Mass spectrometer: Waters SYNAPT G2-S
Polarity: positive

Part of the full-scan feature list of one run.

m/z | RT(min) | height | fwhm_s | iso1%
163.035 | 2.16 | 1.8e2 | 15 | -
384.272 | 2.16 | 1.3e2 | 19 | -
166.953 | 2.18 | 2.9e2 | 35 | -
312.326 | 2.18 | 2.8e2 | 24 | -
100.950 | 2.21 | 4.7e2 | 14 | -
104.002 | 2.21 | 4.4e2 | 18 | -
114.959 | 2.21 | 3.3e2 | 11 | -
197.125 | 2.21 | 2.8e2 | 12 | -
193.923 | 2.21 | 2.6e2 | 12 | -
112.964 | 2.21 | 2.6e2 | 8 | -
189.934 | 2.21 | 1.8e2 | 17 | -
130.001 | 2.21 | 1.8e2 | 43 | -
127.949 | 2.21 | 1.5e2 | 27 | -
114.978 | 2.21 | 8.7e1 | 8 | -
151.916 | 2.24 | 2.5e2 | 12 | -
138.966 | 2.24 | 2.2e2 | 42 | -
141.930 | 2.24 | 1.9e2 | 28 | -
280.870 | 2.24 | 1.9e2 | 9 | -
229.137 | 2.24 | 1.8e2 | 27 | -
168.949 | 2.24 | 1.5e2 | 12 | -
192.938 | 2.24 | 1.4e2 | 12 | -
214.911 | 2.26 | 2.8e2 | 9 | -
144.097 | 2.26 | 2.1e2 | 17 | -
149.090 | 2.26 | 6.8e1 | 20 | -
192.934 | 2.29 | 2.3e2 | 14 | -
236.936 | 2.29 | 1.4e2 | 11 | -
282.903 | 2.29 | 1.3e2 | 21 | -
195.997 | 2.29 | 1.3e2 | 11 | -
133.058 | 2.29 | 7.2e1 | 16 | -
99.962 | 2.34 | 4.2e2 | 8 | -
182.956 | 2.34 | 3.4e2 | 36 | -
141.977 | 2.34 | 3.0e2 | 25 | -
131.075 | 2.36 | 1.9e2 | 41 | -
179.912 | 2.36 | 1.2e2 | 12 | -
96.074 | 2.36 | 8.9e1 | 12 | -
232.891 | 2.36 | 8.0e1 | 8 | -
183.108 | 2.39 | 3.2e2 | 27 | -
125.979 | 2.39 | 2.5e2 | 24 | -
143.953 | 2.39 | 1.8e2 | 24 | -
90.970 | 2.39 | 1.2e2 | 20 | -
235.167 | 2.39 | 8.5e1 | 14 | -
134.936 | 2.42 | 4.0e2 | 34 | -
194.112 | 2.42 | 3.1e2 | 32 | -
170.092 | 2.42 | 3.1e2 | 7 | -
184.988 | 2.42 | 2.9e2 | 9 | -
258.885 | 2.42 | 1.9e2 | 15 | -
140.062 | 2.42 | 1.9e2 | 27 | -
173.925 | 2.42 | 1.0e2 | 5 | -
122.053 | 2.44 | 2.4e2 | 14 | -
126.980 | 2.44 | 2.2e2 | 16 | -
156.957 | 2.44 | 1.7e2 | 16 | -
285.297 | 2.44 | 1.4e2 | 35 | -
136.070 | 2.44 | 1.3e2 | 21 | -
150.909 | 2.44 | 1.3e2 | 39 | -
144.976 | 2.44 | 1.2e2 | 21 | -
105.026 | 2.46 | 2.3e2 | 27 | -
158.969 | 2.46 | 1.5e2 | 13 | -
182.107 | 2.46 | 1.0e2 | 10 | -
226.105 | 2.48 | 1.8e2 | 21 | -
79.047 | 2.48 | 1.1e2 | 13 | -
413.272 | 2.49 | 3.4e2 | 8 | -
142.961 | 2.49 | 1.9e2 | 23 | -
189.937 | 2.49 | 1.2e2 | 8 | -
95.966 | 2.54 | 3.4e2 | 14 | -
173.072 | 2.54 | 2.5e2 | 6 | -
174.143 | 2.54 | 2.2e2 | 29 | -
86.011 | 2.56 | 2.8e2 | 11 | -
199.177 | 2.56 | 2.6e2 | 11 | -
272.877 | 2.56 | 2.1e2 | 7 | -
280.873 | 2.56 | 1.8e2 | 28 | -
383.262 | 2.57 | 2.6e2 | 22 | -
114.976 | 2.57 | 1.5e2 | 14 | -
86.946 | 2.57 | 1.4e2 | 20 | -
218.927 | 2.57 | 1.4e2 | 16 | -
384.274 | 2.57 | 1.1e2 | 13 | -
223.904 | 2.59 | 3.2e2 | 12 | -
177.942 | 2.59 | 1.5e2 | 40 | -
120.004 | 2.61 | 1.9e2 | 15 | -
138.957 | 2.61 | 1.9e2 | 10 | -
429.247 | 2.61 | 1.7e2 | 24 | -
168.949 | 2.61 | 1.5e2 | 11 | -
154.984 | 2.61 | 1.4e2 | 7 | -
116.022 | 2.61 | 1.2e2 | 6 | -
269.907 | 2.61 | 1.0e2 | 10 | -
184.877 | 2.61 | 8.8e1 | 11 | -
194.115 | 2.63 | 3.8e2 | 12 | -
177.123 | 2.63 | 3.0e2 | 9 | -
136.925 | 2.63 | 2.7e2 | 18 | -
181.105 | 2.65 | 3.2e2 | 7 | -
176.979 | 2.65 | 1.9e2 | 18 | -
247.891 | 2.65 | 1.5e2 | 13 | -
141.928 | 2.65 | 1.4e2 | 10 | -
192.939 | 2.67 | 3.1e2 | 12 | -
98.961 | 2.67 | 2.3e2 | 24 | -
258.882 | 2.67 | 1.3e2 | 11 | -
241.881 | 2.69 | 2.9e2 | 10 | -
142.956 | 2.69 | 2.2e2 | 12 | -
182.130 | 2.69 | 1.4e2 | 8 | -
173.072 | 2.74 | 3.2e2 | 9 | -
163.033 | 2.74 | 2.3e2 | 11 | -
219.933 | 2.74 | 1.9e2 | 15 | -
96.965 | 2.74 | 1.7e2 | 8 | -
125.980 | 2.77 | 2.7e2 | 27 | -
136.915 | 2.77 | 2.5e2 | 18 | -
218.864 | 2.77 | 1.3e2 | 20 | -
70.934 | 2.77 | 1.2e2 | 16 | -
159.962 | 2.77 | 7.6e1 | 15 | -
214.913 | 2.79 | 4.7e2 | 5 | -
284.236 | 2.79 | 3.6e2 | 29 | -
136.923 | 2.79 | 2.8e2 | 8 | -
213.886 | 2.79 | 1.6e2 | 14 | -
194.936 | 2.79 | 1.4e2 | 6 | -
140.953 | 2.79 | 1.2e2 | 11 | -
277.875 | 2.79 | 8.4e1 | 9 | -
170.109 | 2.79 | 7.2e1 | 12 | -
191.936 | 2.80 | 4.5e2 | 30 | -
171.144 | 2.80 | 4.2e2 | 19 | -
139.957 | 2.80 | 2.9e2 | 5 | -
102.006 | 2.80 | 2.7e2 | 18 | -
229.137 | 2.80 | 1.6e2 | 7 | -
312.326 | 2.81 | 2.4e2 | 11 | -
101.957 | 2.81 | 1.6e2 | 22 | -
173.926 | 2.81 | 1.5e2 | 11 | -
194.113 | 2.83 | 4.5e2 | 26 | -
179.058 | 2.83 | 1.3e2 | 17 | -
250.116 | 2.83 | 8.4e1 | 4 | -
197.123 | 2.85 | 2.7e2 | 19 | -
78.977 | 2.85 | 2.1e2 | 43 | -
109.963 | 2.85 | 1.8e2 | 29 | -
190.938 | 2.85 | 1.7e2 | 6 | -
131.945 | 2.85 | 1.7e2 | 38 | -
188.932 | 2.85 | 1.3e2 | 10 | -
88.946 | 2.85 | 9.0e1 | 10 | -
104.001 | 2.86 | 4.2e2 | 9 | -
142.958 | 2.86 | 4.2e2 | 4 | -
140.960 | 2.86 | 3.7e2 | 9 | -
98.964 | 2.86 | 2.9e2 | 24 | -
172.972 | 2.86 | 2.6e2 | 10 | -
130.001 | 2.86 | 2.4e2 | 11 | -
187.120 | 2.86 | 2.4e2 | 12 | -
209.976 | 2.86 | 1.9e2 | 6 | -
179.101 | 2.86 | 1.4e2 | 27 | -
269.915 | 2.86 | 1.3e2 | 8 | -
182.959 | 2.87 | 2.5e2 | 28 | -
163.034 | 2.87 | 2.5e2 | 13 | -
178.904 | 2.87 | 1.8e2 | 6 | -
193.922 | 2.87 | 1.4e2 | 8 | -
96.964 | 2.87 | 1.1e2 | 14 | -
103.949 | 2.87 | 1.0e2 | 14 | -
174.144 | 2.89 | 2.4e2 | 9 | -
112.964 | 2.89 | 1.8e2 | 8 | -
156.956 | 2.89 | 1.7e2 | 9 | -
209.924 | 2.91 | 3.5e2 | 11 | -
126.964 | 2.91 | 3.0e2 | 9 | -
102.007 | 2.91 | 3.0e2 | 12 | -
191.912 | 2.91 | 1.8e2 | 16 | -
311.202 | 2.91 | 1.7e2 | 12 | -
282.904 | 2.91 | 1.5e2 | 14 | -
307.861 | 2.91 | 1.2e2 | 17 | -
194.950 | 2.91 | 1.2e2 | 31 | -
193.930 | 2.91 | 1.0e2 | 9 | -
222.123 | 2.91 | 9.2e1 | 9 | -
118.019 | 2.91 | 7.0e1 | 6 | -
111.961 | 2.95 | 4.4e2 | 11 | -
156.972 | 2.95 | 9.2e1 | 10 | -
279.862 | 2.97 | 1.8e2 | 14 | -
199.145 | 2.97 | 1.6e2 | 9 | -
201.883 | 2.97 | 1.6e2 | 18 | -
413.267 | 2.97 | 1.5e2 | 10 | -
114.961 | 2.99 | 2.8e2 | 8 | -
246.859 | 2.99 | 2.4e2 | 31 | -
184.880 | 2.99 | 2.3e2 | 17 | -
219.053 | 2.99 | 2.0e2 | 10 | -
168.992 | 2.99 | 1.6e2 | 18 | -
140.088 | 2.99 | 1.0e2 | 9 | -
244.914 | 2.99 | 8.9e1 | 11 | -
141.977 | 3.01 | 2.9e2 | 16 | -
192.934 | 3.01 | 2.7e2 | 8 | -
367.266 | 3.01 | 1.3e2 | 10 | -
158.970 | 3.01 | 1.3e2 | 12 | -
158.957 | 3.01 | 8.5e1 | 13 | -
301.077 | 3.03 | 3.6e2 | 17 | -
214.138 | 3.03 | 2.7e2 | 11 | -
192.944 | 3.03 | 2.5e2 | 18 | -
97.953 | 3.03 | 1.9e2 | 7 | -
223.904 | 3.03 | 1.6e2 | 10 | -
168.950 | 3.03 | 1.2e2 | 15 | -
94.959 | 3.03 | 1.2e2 | 15 | -
193.118 | 3.03 | 9.7e1 | 12 | -
219.930 | 3.05 | 1.6e2 | 16 | -
317.051 | 3.05 | 1.6e2 | 12 | -
155.967 | 3.05 | 1.3e2 | 15 | -
368.276 | 3.08 | 1.7e2 | 17 | -
92.959 | 3.08 | 1.5e2 | 32 | -
114.977 | 3.08 | 1.3e2 | 28 | -
149.018 | 3.09 | 4.0e2 | 15 | -
138.957 | 3.09 | 2.1e2 | 23 | -
140.980 | 3.09 | 1.1e2 | 11 | -
200.142 | 3.10 | 3.9e2 | 10 | -
140.996 | 3.10 | 2.7e2 | 21 | -
135.074 | 3.10 | 2.1e2 | 11 | -
92.993 | 3.10 | 1.3e2 | 12 | -
413.265 | 3.10 | 1.1e2 | 11 | -
226.896 | 3.10 | 1.0e2 | 11 | -
230.887 | 3.12 | 4.2e2 | 27 | -
246.864 | 3.12 | 3.1e2 | 12 | -
193.925 | 3.12 | 3.1e2 | 15 | -
181.103 | 3.12 | 3.0e2 | 8 | -
93.967 | 3.12 | 2.1e2 | 13 | -
182.023 | 3.12 | 2.1e2 | 9 | -
159.059 | 3.18 | 4.4e2 | 7 | -
116.968 | 3.18 | 3.3e2 | 11 | -
99.962 | 3.18 | 2.7e2 | 18 | -
285.297 | 3.18 | 1.9e2 | 12 | -
118.079 | 3.18 | 1.7e2 | 26 | -
176.979 | 3.18 | 1.6e2 | 12 | -
90.969 | 3.18 | 1.4e2 | 12 | -
140.062 | 3.18 | 1.4e2 | 22 | -
207.979 | 3.18 | 1.2e2 | 12 | -
173.925 | 3.18 | 8.7e1 | 12 | -
197.125 | 3.20 | 3.4e2 | 10 | -
154.970 | 3.20 | 1.3e2 | 18 | -
178.904 | 3.20 | 9.8e1 | 22 | -
190.932 | 3.23 | 1.1e2 | 8 | -
116.924 | 3.23 | 1.1e2 | 13 | -
191.938 | 3.24 | 3.3e2 | 8 | -
199.175 | 3.24 | 2.3e2 | 13 | -
219.933 | 3.24 | 1.7e2 | 28 | -
133.059 | 3.24 | 1.1e2 | 7 | -
183.108 | 3.26 | 4.4e2 | 21 | -
204.120 | 3.26 | 3.2e2 | 9 | -
131.074 | 3.26 | 1.9e2 | 30 | -
177.122 | 3.27 | 2.3e2 | 13 | -
285.238 | 3.27 | 1.5e2 | 9 | -
222.124 | 3.27 | 1.3e2 | 9 | -
85.021 | 3.27 | 1.2e2 | 12 | -
413.272 | 3.29 | 3.7e2 | 8 | -
268.909 | 3.29 | 2.7e2 | 34 | -
241.880 | 3.29 | 1.9e2 | 11 | -
124.949 | 3.29 | 1.7e2 | 21 | -
280.871 | 3.29 | 1.4e2 | 26 | -
194.112 | 3.31 | 4.9e2 | 8 | -
182.956 | 3.31 | 3.4e2 | 10 | -
114.958 | 3.31 | 3.1e2 | 8 | -
173.072 | 3.31 | 2.8e2 | 21 | -
195.907 | 3.31 | 2.2e2 | 28 | -
301.078 | 3.31 | 2.1e2 | 15 | -
229.137 | 3.31 | 1.8e2 | 22 | -
96.930 | 3.31 | 9.1e1 | 16 | -
162.933 | 3.33 | 1.7e2 | 9 | -
153.991 | 3.33 | 1.5e2 | 10 | -
130.960 | 3.33 | 9.8e1 | 10 | -
102.006 | 3.37 | 4.8e2 | 8 | -
98.964 | 3.37 | 4.0e2 | 6 | -
111.962 | 3.37 | 3.2e2 | 17 | -
192.936 | 3.37 | 3.0e2 | 12 | -
101.958 | 3.37 | 1.7e2 | 22 | -
156.957 | 3.37 | 1.4e2 | 24 | -
172.972 | 3.37 | 1.3e2 | 17 | -
86.946 | 3.37 | 1.1e2 | 17 | -
213.883 | 3.37 | 6.4e1 | 11 | -
200.140 | 3.39 | 5.0e2 | 13 | -
94.958 | 3.39 | 1.6e2 | 14 | -
110.001 | 3.39 | 1.1e2 | 8 | -
172.128 | 3.41 | 3.0e2 | 15 | -
182.959 | 3.41 | 2.9e2 | 13 | -
199.144 | 3.41 | 1.9e2 | 21 | -
367.269 | 3.41 | 1.1e2 | 12 | -
284.292 | 3.42 | 4.5e2 | 17 | -
115.958 | 3.42 | 2.0e2 | 6 | -
130.001 | 3.42 | 1.7e2 | 9 | -
152.974 | 3.44 | 1.8e2 | 5 | -
166.955 | 3.44 | 1.2e2 | 6 | -
207.980 | 3.44 | 1.1e2 | 7 | -
192.142 | 3.46 | 2.4e2 | 28 | -
163.033 | 3.46 | 2.3e2 | 17 | -
135.073 | 3.46 | 1.9e2 | 10 | -
78.977 | 3.46 | 1.7e2 | 32 | -
158.968 | 3.46 | 1.7e2 | 12 | -
413.273 | 3.47 | 3.3e2 | 9 | -
160.958 | 3.47 | 1.9e2 | 5 | -
181.928 | 3.47 | 1.7e2 | 26 | -
92.994 | 3.49 | 1.6e2 | 11 | -
120.003 | 3.50 | 1.4e2 | 12 | -
218.925 | 3.50 | 1.1e2 | 7 | -
407.244 | 3.50 | 1.1e2 | 10 | -
219.893 | 3.50 | 1.0e2 | 8 | -
114.961 | 3.51 | 3.6e2 | 10 | -
214.138 | 3.51 | 3.0e2 | 8 | -
161.007 | 3.51 | 2.8e2 | 20 | -
96.965 | 3.51 | 1.4e2 | 25 | -
145.045 | 3.51 | 9.5e1 | 7 | -
137.959 | 3.53 | 3.6e2 | 9 | -
140.962 | 3.53 | 3.0e2 | 6 | -
138.956 | 3.53 | 1.5e2 | 8 | -
109.962 | 3.53 | 1.3e2 | 22 | -
183.091 | 3.53 | 7.9e1 | 8 | -
285.298 | 3.54 | 2.6e2 | 9 | -
142.956 | 3.54 | 2.5e2 | 17 | -
279.866 | 3.54 | 1.6e2 | 15 | -
204.122 | 3.54 | 1.3e2 | 10 | -
368.275 | 3.54 | 1.3e2 | 7 | -
112.046 | 3.54 | 1.1e2 | 9 | -
246.860 | 3.59 | 3.5e2 | 8 | -
92.959 | 3.59 | 1.8e2 | 14 | -
192.945 | 3.59 | 1.7e2 | 15 | -
115.000 | 3.59 | 1.6e2 | 15 | -
141.929 | 3.59 | 1.5e2 | 21 | -
137.957 | 3.60 | 4.2e2 | 7 | -
138.980 | 3.60 | 1.9e2 | 14 | -
141.977 | 3.62 | 2.8e2 | 13 | -
223.906 | 3.62 | 2.4e2 | 7 | -
56.935 | 3.62 | 1.1e2 | 7 | -
121.021 | 3.62 | 7.9e1 | 11 | -
184.988 | 3.64 | 3.5e2 | 11 | -
78.977 | 3.64 | 3.3e2 | 5 | -
260.935 | 3.64 | 2.9e2 | 11 | -
187.123 | 3.64 | 2.0e2 | 17 | -
192.936 | 3.65 | 2.7e2 | 11 | -
166.954 | 3.65 | 2.6e2 | 16 | -
136.914 | 3.65 | 2.2e2 | 14 | -
114.956 | 3.65 | 2.1e2 | 17 | -
131.076 | 3.65 | 1.5e2 | 8 | -
219.932 | 3.65 | 1.4e2 | 36 | -
177.943 | 3.65 | 1.2e2 | 24 | -
182.957 | 3.67 | 4.4e2 | 7 | -
204.118 | 3.67 | 4.2e2 | 6 | -
138.965 | 3.67 | 2.7e2 | 24 | -
156.956 | 3.67 | 1.6e2 | 13 | -
219.052 | 3.67 | 1.4e2 | 6 | -
247.892 | 3.67 | 1.1e2 | 10 | -
220.106 | 3.69 | 2.6e2 | 4 | -
140.957 | 3.69 | 2.5e2 | 5 | -
151.916 | 3.69 | 2.1e2 | 13 | -
193.925 | 3.70 | 3.4e2 | 9 | -
195.909 | 3.70 | 1.9e2 | 18 | -
281.101 | 3.70 | 1.8e2 | 11 | -
190.930 | 3.70 | 1.6e2 | 12 | -
213.885 | 3.70 | 1.3e2 | 29 | -
201.882 | 3.70 | 9.6e1 | 6 | -
131.923 | 3.72 | 3.0e2 | 6 | -
176.979 | 3.72 | 2.6e2 | 17 | -
174.144 | 3.72 | 2.0e2 | 10 | -
240.880 | 3.72 | 1.3e2 | 12 | -
156.036 | 3.73 | 3.8e2 | 11 | -
177.123 | 3.73 | 2.5e2 | 11 | -
139.957 | 3.73 | 2.2e2 | 8 | -
140.961 | 3.75 | 3.9e2 | 8 | -
161.007 | 3.75 | 2.4e2 | 15 | -
241.882 | 3.75 | 2.1e2 | 18 | -
191.911 | 3.75 | 2.0e2 | 14 | -
90.897 | 3.75 | 7.4e1 | 8 | -
197.125 | 3.79 | 2.8e2 | 7 | -
120.005 | 3.79 | 2.1e2 | 7 | -
114.966 | 3.79 | 1.3e2 | 12 | -
150.910 | 3.79 | 1.0e2 | 12 | -
268.910 | 3.81 | 3.0e2 | 12 | -
126.964 | 3.81 | 2.8e2 | 11 | -
391.263 | 3.81 | 2.0e2 | 7 | -
181.106 | 3.81 | 1.9e2 | 12 | -
214.139 | 3.83 | 2.4e2 | 9 | -
143.953 | 3.83 | 2.0e2 | 13 | -
137.960 | 3.84 | 2.5e2 | 8 | -
136.069 | 3.84 | 1.3e2 | 8 | -
101.957 | 3.84 | 1.1e2 | 5 | -
182.130 | 3.85 | 1.1e2 | 6 | -
279.863 | 3.85 | 7.2e1 | 7 | -
384.271 | 3.87 | 3.6e2 | 4 | -
118.080 | 3.87 | 3.3e2 | 4 | -
90.971 | 3.87 | 2.9e2 | 7 | -
136.916 | 3.87 | 2.3e2 | 15 | -
124.949 | 3.87 | 2.2e2 | 10 | -
293.106 | 3.87 | 1.7e2 | 5 | -
284.235 | 3.88 | 4.8e2 | 9 | -
383.263 | 3.88 | 3.0e2 | 7 | -
112.962 | 3.88 | 2.2e2 | 10 | -
199.146 | 3.88 | 2.2e2 | 6 | -
110.001 | 3.88 | 2.0e2 | 11 | -
168.948 | 3.88 | 1.6e2 | 5 | -
142.953 | 3.88 | 1.5e2 | 6 | -
246.859 | 3.90 | 2.2e2 | 12 | -
179.058 | 3.90 | 2.0e2 | 15 | -
281.099 | 3.90 | 1.7e2 | 16 | -
114.978 | 3.90 | 1.3e2 | 11 | -
149.090 | 3.91 | 1.4e2 | 7 | -
92.993 | 3.91 | 1.2e2 | 16 | -
312.328 | 3.92 | 3.4e2 | 19 | -
100.950 | 3.92 | 3.1e2 | 23 | -
140.996 | 3.92 | 2.6e2 | 33 | -
170.090 | 3.92 | 2.1e2 | 21 | -
199.174 | 3.92 | 1.3e2 | 7 | -
368.271 | 3.92 | 8.2e1 | 8 | -
207.982 | 3.93 | 1.7e2 | 13 | -
92.960 | 3.93 | 1.6e2 | 6 | -
241.883 | 3.95 | 2.5e2 | 11 | -
122.053 | 3.95 | 2.2e2 | 11 | -
105.026 | 3.95 | 2.1e2 | 7 | -
140.991 | 3.95 | 1.6e2 | 12 | -
127.948 | 3.95 | 1.1e2 | 8 | -
183.106 | 3.99 | 3.0e2 | 13 | -
